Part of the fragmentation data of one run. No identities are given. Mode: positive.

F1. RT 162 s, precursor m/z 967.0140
Tall [>30%]:
922.0120
Medium [5-30%]:
288.9122 695.6622 717.3286 808.6857 857.7338 894.6859 920.3693 922.1318 922.9968 923.0330 924.0197
Short [<5%]:
926.9197

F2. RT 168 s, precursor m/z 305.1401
Tall [>30%]:
127.8863 165.0086 165.0828 182.0520 206.9267 222.0396 224.0816 226.9015 227.8885 252.9350 260.8936 263.9078 270.1289 284.9243 292.8938

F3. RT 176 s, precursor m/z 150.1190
Tall [>30%]:
120.0795 134.0973 135.1039
Medium [5-30%]:
94.0662 96.0770 105.0714 106.0611 108.0730 116.9370 118.0653 119.0740 134.9353 136.1053 138.9596
Short [<5%]:
115.0573 120.8779 121.0789 122.0139 148.1095

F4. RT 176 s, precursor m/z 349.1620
Tall [>30%]:
129.1092 135.0787 167.0809 172.9374 196.1550 197.8757 223.0760 234.0909 237.0078 254.0411 266.9202 267.1739 270.9116 276.9789 291.1631 300.1249 305.2180 310.9678 312.1059 314.1061 334.1906
Medium [5-30%]:
281.1646

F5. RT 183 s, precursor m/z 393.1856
Tall [>30%]:
101.0228 112.0941 121.0308 129.1027 139.0860 144.8933 149.0211 165.0672 182.0813 191.1254 195.0300 207.0267 214.9324 216.9211 223.0725 255.0629 259.1731 262.0647 282.0824 282.3097 287.9722 302.1652 305.0399 308.8019 326.9026 328.1956 335.1108 383.1203

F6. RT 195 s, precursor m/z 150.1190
Tall [>30%]:
134.0956 135.1045
Medium [5-30%]:
82.9736 90.9973 93.0534 93.0711 99.9475 108.0809 117.0572 120.0841 121.0876 123.0379 134.1500 136.1074 148.1066

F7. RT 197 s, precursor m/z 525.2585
Tall [>30%]:
160.9840 168.0983 211.0233 267.1279 275.2522 291.0539 311.9050 323.9518 332.9033 337.1726 350.8964 354.7543 355.2080 382.8830 384.8755 390.9156 412.7881 417.8945 433.8205 462.9063 476.1146 511.0295 523.3125

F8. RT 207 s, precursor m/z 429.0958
Tall [>30%]:
427.1226
Medium [5-30%]:
150.0632 167.0552 173.0919 188.0186 201.1309 223.9211 225.0900 228.0466 230.0979 240.8933 241.1806 244.1288 276.9558 290.9543 295.8957 296.0532 318.8539 320.8506 329.9836 341.1425 355.8128 358.1290 380.8032 407.1354 412.1003 413.1043 414.1083

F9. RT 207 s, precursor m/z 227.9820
Tall [>30%]:
146.0708 147.0792
Medium [5-30%]:
97.9977 98.9654 101.9634 112.9917 116.9327 116.9741 122.9081 127.0731 132.8857 135.9451 148.0819 152.9512 153.0251 162.8964 165.0217 176.9093 180.9264 205.0190 205.0561 206.9613 208.9531 210.0794 218.9252 225.9975

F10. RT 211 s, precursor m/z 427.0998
Tall [>30%]:
109.0639 143.1427 147.0960 148.0800 159.0806 174.1010 176.9883 188.1238 196.8632 204.9442 213.9183 239.0399 251.1243 254.0076 279.1221 290.8976 301.9819 311.3813 313.1996 316.8378 341.2336 379.9290 384.0637 400.1493 411.0995 412.1099 413.0933 414.1152

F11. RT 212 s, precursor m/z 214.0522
Tall [>30%]:
152.1447 170.1546 171.1556 175.1085 212.1744
Medium [5-30%]:
95.0609 110.0953 116.9284 120.9785 124.1094 135.1100 140.1398 145.0182 145.0734 146.9925 153.1445 160.9057 162.0009 167.0937 169.0365 171.0061 172.1009 194.1671 195.1416 195.1611 206.0487 207.0529 210.9861

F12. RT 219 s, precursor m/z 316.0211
Tall [>30%]:
137.0452 164.0689 228.0103 229.0194
Medium [5-30%]:
65.9118 96.9599 97.0296 109.0306 114.1259 127.0235 127.1108 129.0536 136.0362 138.0476 154.0455 163.0611 169.0162 187.9116 190.0016 195.0321 196.0338 197.0500 226.8843 240.9790 265.0919 280.8868 295.0411 314.1192

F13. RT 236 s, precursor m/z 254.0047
Tall [>30%]:
97.9937 117.0597 143.0145 147.0601 170.9540 177.0865 181.0626 184.0257 188.9146 191.0295 193.0400 194.9415 206.0522 206.9183 207.0528 214.9124 220.9409 223.9894 224.9930 225.9907 230.9922 238.9941 239.9943 240.9950 245.0035 246.0018 247.0039
Medium [5-30%]:
182.9689

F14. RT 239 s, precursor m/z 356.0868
Tall [>30%]:
285.0692
Medium [5-30%]:
109.0288 117.0575 137.0915 151.0986 166.9960 167.0346 178.9000 199.0732 207.1185 211.0381 211.0699 224.0677 239.0619 239.0834 243.0416 246.9385 255.0635 268.0333 283.0498 285.1463 286.0686 287.0729 297.0683 298.0219 311.0531 313.9755 339.0823

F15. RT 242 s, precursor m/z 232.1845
Tall [>30%]:
182.1543 209.1941 223.1939
Medium [5-30%]:
96.0824 97.9937 128.9419 128.9826 135.0810 137.0955 143.9992 146.9516 150.0096 158.9269 160.9363 164.9654 168.1451 170.9601 183.1010 194.1921 195.1918 196.1705 209.0308 210.1897 211.1828 211.9586 222.2268 226.1752 228.9552

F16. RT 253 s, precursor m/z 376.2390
Tall [>30%]:
120.0850 127.0462 161.0955 169.1220 171.1181 181.1431 188.9148 195.8820 205.1331 214.9155 222.1481 245.1530 246.1534 251.1660 263.1974 271.1672 286.1893 314.1380 316.2049 334.2489 336.9431 358.2511 365.0355
Medium [5-30%]:
146.0964 189.1310 262.1897 276.8896 359.2410

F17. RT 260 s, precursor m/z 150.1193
Tall [>30%]:
134.0974 135.1043
Medium [5-30%]:
103.0576 117.0728 119.0709 120.0804 122.0943 134.8961 135.0788 136.1066 137.1313
Short [<5%]:
89.9338 94.0685 106.0663 116.9350 118.0632 134.8545 137.1079

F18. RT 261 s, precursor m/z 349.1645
Tall [>30%]:
102.0620 123.0737 127.0283 143.0861 159.1213 175.1430 176.8962 180.9424 186.1186 194.9779 195.0557 198.9047 202.9330 213.9481 219.1728 222.1172 223.8974 224.9081 252.9292 258.0730 271.0920 280.9280 285.1097 290.1455 347.2275 347.3833

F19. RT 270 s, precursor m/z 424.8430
Tall [>30%]:
301.9008 314.9158 391.8232 393.8242 395.8191
Medium [5-30%]:
102.0899 105.0407 123.0447 130.0605 145.0684 158.9302 180.9286 242.1362 265.1832 299.9004 302.8981 303.8986 312.9080 325.1673 328.1492 342.9475 343.9478 344.9380 392.8368 394.8159 394.8518 396.8316 396.8602

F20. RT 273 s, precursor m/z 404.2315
Tall [>30%]:
206.1536 360.2635 361.2670
Medium [5-30%]:
110.0726 113.0998 119.0710 125.0956 127.1136 133.0626 145.0641 151.1404 156.1057 163.1127 166.0871 171.1209 180.1393 196.0243 207.1478 211.1484 222.1559 230.1655 248.1764 301.2172 302.1077 318.2194 342.2531 344.2529 386.2439

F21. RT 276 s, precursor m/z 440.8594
Tall [>30%]:
107.9676 160.9869 214.1241 214.9186 231.1075 248.2446 269.0740 277.0720 288.7911 288.9163 295.1467 303.0906 306.1334 329.1277 339.1608 339.2121 348.8351 353.6802 354.9539 358.3742 366.8478 379.8565 385.1265 393.8328 395.0434 416.1480 421.1158 422.2887

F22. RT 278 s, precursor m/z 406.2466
Tall [>30%]:
107.0881 141.0976 145.1019 149.0212 180.1344 198.1413 208.1726 209.1741 242.9480 244.1127 250.1823 262.0261 267.2087 287.2163 294.1790 307.9108 339.2256 362.2779
Medium [5-30%]:
153.1232 179.9660 188.9170 208.0646 237.1635 295.1902 370.1589 372.1757 387.1706 404.2483

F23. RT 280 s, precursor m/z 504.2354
Tall [>30%]:
104.1045 105.0692 120.0825 122.8483 125.0217 170.0598 205.1526 239.9176 256.1034 275.2191 343.0743 343.1370 382.9336 405.1693 415.2987 418.4153 424.2528 427.2135 445.2062 450.2131 460.1571 468.2310 486.2580 486.2951 487.2654 488.2632 488.3081 490.2044

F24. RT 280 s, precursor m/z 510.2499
Tall [>30%]:
110.0722 133.0828 155.0774 155.9684 156.0654 157.0988 167.0934 288.9154 295.2484 298.1245 313.0271 319.2402 323.1498 337.2498 339.2551 340.1281 363.1662 377.1451 412.2894 430.2876 438.4295 456.2498 458.2508 468.2611 471.7559 474.2613 475.2597 508.2480

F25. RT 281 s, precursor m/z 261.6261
Tall [>30%]:
105.0668 131.9944 146.0166 152.9483 154.9956 159.1162 166.0890 169.0645 182.9497 191.9434 203.0881 204.1253 211.0780 211.1070 213.1737 216.1069 219.0689 219.1072 219.1337 229.1566 231.1399 234.9039 243.1589 253.1340 260.1126

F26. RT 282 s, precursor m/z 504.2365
Tall [>30%]:
120.0802 175.1265 183.1193 188.1466 198.0908 213.0865 219.0895 226.0787 229.0388 232.1394 238.1912 245.0774 246.7471 254.9103 258.1232 268.1173 279.1884 298.8944 308.9767 345.0971 347.1854 375.2032 393.1850 442.2671 462.1226 486.2570 487.2431 501.2372

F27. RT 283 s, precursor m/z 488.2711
Tall [>30%]:
323.2462 413.2605 414.2614 470.2880
Medium [5-30%]:
135.0020 215.1776 220.9345 240.8741 249.1664 250.1475 252.8998 253.1436 298.1861 341.2261 342.1974 373.1360 395.2596 397.0103 413.2738 426.2964 452.2674 458.2462 467.2923 469.4070 471.2847 473.4776 474.3094 486.2816

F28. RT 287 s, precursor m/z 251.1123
Tall [>30%]:
121.0278
Medium [5-30%]:
105.0690 106.0710 135.9586 140.9391 149.0629 152.8941 152.9802 157.0862 158.9248 167.9174 178.1284 181.9523 191.0125 205.1186 210.9999 213.0748

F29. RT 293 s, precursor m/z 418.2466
Tall [>30%]:
206.1545 248.1801 401.2594
Medium [5-30%]:
107.0843 123.0803 132.0154 145.0932 147.1158 149.0168 159.0861 170.0654 172.9323 176.1188 178.0946 190.1259 195.1029 204.0685 205.1246 206.1184 207.1791 217.0712 230.1687 241.1468 249.1764 277.9936 343.2006 376.2264 400.2611

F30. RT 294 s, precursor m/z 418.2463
Tall [>30%]:
122.0733 206.1540 230.1567
Medium [5-30%]:
139.0723 149.0167 163.1073 166.1175 185.1318 207.1578 220.0959 222.1260 231.1467 235.1640 238.1367 248.1812 250.1798 258.8920 263.1685 289.1158 307.0880 319.1881 325.1320 339.1166 340.2280 347.2051 382.2533 401.1503 401.2739

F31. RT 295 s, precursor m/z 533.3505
Tall [>30%]:
107.9665 133.0969 173.0527 183.0338 184.0826 214.9652 235.1182 257.1945 259.8921 292.8739 316.1978 335.1082 397.6820 531.3424 531.3757
Medium [5-30%]:
133.0211 189.1611 231.0862 239.1236 370.2021 374.0489 388.4023 410.2621 471.2731 484.8141 490.2806 515.3994 521.4897

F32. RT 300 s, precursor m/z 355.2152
Tall [>30%]:
123.1177 136.9238 154.9340 159.0408 179.0705 184.9882 195.1000 210.8820 214.9300 217.0183 218.0427 225.9207 229.1177 235.8816 236.0773 237.0690 241.1373 247.1387 252.9384 255.1497 277.0418 285.0691 287.8851 291.8970 296.9441 337.2299 340.2204 341.2270

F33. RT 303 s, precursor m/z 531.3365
Tall [>30%]:
149.0582 454.3093 529.3011 529.3477
Medium [5-30%]:
103.9871 158.9595 166.0666 201.1226 235.0971 246.1420 255.1370 279.0998 282.1436 308.9605 314.2265 347.0051 347.1497 362.1328 367.1263 367.8512 369.0239 418.8687 437.0694 456.8262 459.2337 469.3098 473.2803 473.3236

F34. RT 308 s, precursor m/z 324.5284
Tall [>30%]:
171.0752 199.0360 201.0249 201.0489 210.0319 219.0347 222.0554 237.0195 238.9974 255.0280 257.0036
Medium [5-30%]:
105.0686 129.0731 135.1131 143.0833 145.0987 158.0282 171.0932 172.0804 174.0223 176.0285 178.0357 204.0524 213.0557 216.0632 220.9874 243.0493 262.9298

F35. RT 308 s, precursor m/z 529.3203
Tall [>30%]:
139.0415 169.0285 179.0888 211.0869 217.1059 251.2448 261.0796 264.1858 268.1013 277.1440 279.2020 299.1907 300.9144 315.1469 319.1945 327.2195 363.9404 380.2123 382.2485 391.1714 391.8802 398.1257 417.8171 441.1758 481.1826 490.0547 510.2064 527.3289

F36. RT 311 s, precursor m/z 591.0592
Tall [>30%]:
367.0746
Medium [5-30%]:
185.1318 205.0222 229.0999 240.9861 247.0342 255.0478 284.9081 312.1483 313.9124 336.1875 341.0911 342.0998 350.0367 355.1938 360.8083 363.2355 368.0745 412.0014 416.1195 429.0553 430.9950 446.1150 453.0777 471.0598 473.0419 504.8053 574.3720

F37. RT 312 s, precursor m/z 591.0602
Tall [>30%]:
247.0238 367.0748
Medium [5-30%]:
120.0827 158.9730 205.0218 211.0612 214.9124 223.0105 267.1835 278.0397 291.1664 305.0058 306.9587 308.0371 317.1183 332.1017 368.0760 377.9964 385.0869 415.8552 429.0342 441.0511 452.2218 496.1673 526.8337 529.3354 576.0758 588.4023

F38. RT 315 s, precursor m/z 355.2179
Tall [>30%]:
97.9703 112.0778 141.0676 145.0666 171.1132 171.8586 173.0949 175.0537 175.1379 177.0208 189.0602 206.9246 215.1611 220.0668 227.1212 231.1320 233.9087 242.1309 244.1234 247.1737 267.1322 290.1357 293.1299 325.1577 337.1653 337.2217 338.2320 342.3868

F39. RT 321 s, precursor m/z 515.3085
Tall [>30%]:
455.3138
Medium [5-30%]:
107.9676 115.0766 119.0905 142.0856 168.9307 170.1564 188.9177 199.1097 200.0881 209.1115 210.9719 214.0908 285.1299 310.8913 332.1276 347.2498 356.8763 372.8838 391.1686 397.2538 399.9994 431.3382 449.2101 456.3128 473.8215 498.1428 513.3600

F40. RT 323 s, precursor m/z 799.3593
Tall [>30%]:
527.1684
Medium [5-30%]:
107.9675 158.9630 200.9559 274.2565 293.1600 295.1705 295.2012 297.0712 338.1461 382.1676 386.0603 410.8746 423.0962 460.8885 495.0734 528.1667 569.2844 581.7596 590.8529 642.1537 653.7698 655.9648 734.3369 766.3517 778.0427 795.0155 796.4190

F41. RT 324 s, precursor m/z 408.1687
Tall [>30%]:
107.0857 121.1017 135.1193 149.1322 158.9932 221.0495 233.0477 261.0254 272.0636 345.0445 350.9805 363.0592 381.0764
Medium [5-30%]:
120.0849 137.1315 142.0523 169.0159 200.0514 203.0344 212.0513 223.0523 225.0900 242.0531 251.0556 273.2600 279.0419 333.0529 364.0597

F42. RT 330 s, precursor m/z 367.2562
Tall [>30%]:
197.2004 281.2572
Medium [5-30%]:
99.0484 107.0882 116.1055 195.1846 198.2020 247.0507 252.1790 282.2592 283.2153
Short [<5%]:
144.1398 163.0790 166.1661 206.9266 217.0150 264.1037 284.2217

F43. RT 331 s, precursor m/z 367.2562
Tall [>30%]:
197.1994 281.2571
Medium [5-30%]:
110.1056 116.1033 117.0681 135.0090 150.8880 197.0056 198.2054 199.2045 219.0190 233.0775 249.0505 254.8977 255.0694 255.1742 261.1763 273.1825 278.0990 282.2607 283.2173 283.9104 303.9496 310.1289 311.1356 315.1079 325.1204 365.1182

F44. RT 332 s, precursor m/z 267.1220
Tall [>30%]:
153.0692 165.0713 178.0769 179.0822 191.0844
Medium [5-30%]:
90.0808 99.8760 104.0578 105.0345 105.0727 107.0490 115.0538 116.9282 121.0637 133.0621 141.0710 152.0661 158.9275 161.0546 166.0716 182.0840 191.1050 193.1033 195.0866 195.1135 203.0826 205.0997 259.0707

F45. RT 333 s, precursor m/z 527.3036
Tall [>30%]:
104.1046 131.0475 142.0593 161.0599 173.0996 194.1282 197.1232 209.1313 217.1002 225.0331 244.0167 244.1380 265.9812 268.1635 274.8993 288.9293 332.1183 354.1027 382.3890 420.9191 444.0528 445.7571 445.9504 467.0610 483.3366 485.3658 509.3130 525.1768

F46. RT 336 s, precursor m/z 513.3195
Tall [>30%]:
123.0802 124.9983 128.0666 164.0541 235.9978 285.0927 295.1054 301.3466 320.0633 330.2729 345.2373 346.2414 356.8947 367.3165 381.1644 429.3065 453.2906 510.3084 511.3193
Medium [5-30%]:
120.0871 175.9497 184.0681 194.9416 230.0526 235.9703 351.9865 378.2752 511.2726

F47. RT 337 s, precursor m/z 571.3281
Tall [>30%]:
131.0521 141.0838 158.9630 190.0434 202.0690 204.1423 225.0541 232.0157 250.9988 252.2047 260.0877 275.0447 291.0680 295.0951 307.1611 311.0590 329.1851 373.0293 388.2412 438.8138 439.1849 491.3385 509.1784 511.3388 513.3495 525.1999 568.3918 569.2889

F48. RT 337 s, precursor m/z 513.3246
Tall [>30%]:
108.0895 150.1265 155.0876 172.1662 176.1160 184.0690 185.0423 199.9668 345.2408 346.2355 348.2143 365.8571 366.1426 374.2334 376.2149 388.7944 394.2997 399.1237 423.2172 428.8736 429.2989 429.3354 447.1282 495.3389 510.2904 511.2673 511.3203
Medium [5-30%]:
159.1136

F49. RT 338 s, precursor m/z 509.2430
Tall [>30%]:
125.0620 144.0756 149.0434 156.9645 218.0603 222.1526 235.1272 244.2563 249.1042 255.0921 273.0416 288.9295 293.0611 306.1923 336.8736 351.2737 371.0831 377.1883 395.0984 396.1751 408.1881 423.8028 426.7537 429.2982 439.1891 450.7082 468.3070 474.2153

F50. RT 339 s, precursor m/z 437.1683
Tall [>30%]:
97.0700 127.1291 137.0519 145.1022 166.9575 171.1155 177.1264 191.1782 201.1280 226.1152 260.9711 268.2580 271.0819 276.9425 303.1171 312.1481 331.8698 337.1988 353.1636 435.2857
Medium [5-30%]:
220.9440 258.8535 269.2632 299.7182 318.1577 394.0824 403.2296 407.1836

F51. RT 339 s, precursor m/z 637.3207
Tall [>30%]:
365.1048
Medium [5-30%]:
137.1322 366.1071 367.1052 437.1916
Short [<5%]:
438.1998

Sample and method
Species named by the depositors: Scleractinia
Instrument: maXis
Preparation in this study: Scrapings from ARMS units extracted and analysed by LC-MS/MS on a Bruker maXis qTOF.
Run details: method: maXis qTOF LC-MS; setting: coral reef with pH gradient, Papua New Guinea; material: ARMS unit scrapings
Study: Papua New Guinea pH gradient ARMS
Keywords: marine, coral, ARMS
